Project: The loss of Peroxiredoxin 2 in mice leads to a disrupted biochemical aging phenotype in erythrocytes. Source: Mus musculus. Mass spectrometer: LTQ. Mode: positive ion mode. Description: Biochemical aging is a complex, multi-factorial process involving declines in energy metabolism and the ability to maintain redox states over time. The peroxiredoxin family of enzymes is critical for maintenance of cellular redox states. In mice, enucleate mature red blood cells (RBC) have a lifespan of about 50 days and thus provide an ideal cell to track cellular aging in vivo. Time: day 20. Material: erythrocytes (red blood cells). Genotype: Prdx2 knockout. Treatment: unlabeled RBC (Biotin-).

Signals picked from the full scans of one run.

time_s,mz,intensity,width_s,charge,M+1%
341,348.3,1.7e4,4,-,-
341,513.3,1.7e4,4,-,-
341,690.3,1.6e4,9,1,68
341,249.2,1.6e4,5,-,-
341,515.4,1.5e4,4,-,-
341,134.3,1.4e4,5,-,-
341,950.0,1.3e4,4,-,-
341,622.6,1.2e4,3,-,-
342,367.3,8.8e4,6,-,-
342,773.5,5.0e4,2,-,-
342,854.5,4.4e4,6,1,72
342,648.5,3.6e4,5,1,59
342,788.4,2.6e4,8,-,-
342,511.5,2.5e4,4,-,-
342,771.9,2.1e4,2,-,-
342,503.4,2.1e4,7,-,-
342,190.1,2.1e4,14,-,-
342,677.5,1.9e4,4,-,-
342,320.2,1.8e4,4,-,-
342,148.1,1.5e4,7,-,-
342,832.4,6.9e4,6,1,71
342,482.2,5.4e4,2,-,-
342,512.0,5.1e4,2,-,-
342,801.5,4.7e4,6,-,-
342,766.4,4.7e4,7,-,-
342,336.9,4.3e4,4,-,-
342,850.4,4.2e4,3,1,65
342,209.1,3.8e4,5,-,-
342,751.6,3.6e4,3,-,-
342,363.3,3.3e4,4,-,-
342,670.4,2.9e4,5,-,-
342,875.9,2.9e4,4,-,-
342,858.6,2.3e4,5,-,-
342,676.5,2.3e4,3,-,-
342,255.2,1.9e4,4,-,-
342,318.1,1.7e4,7,-,-
342,352.4,1.6e4,7,-,-
342,259.7,1.5e4,4,-,-
342,446.4,1.3e4,4,-,-
342,607.8,1.2e4,3,-,-
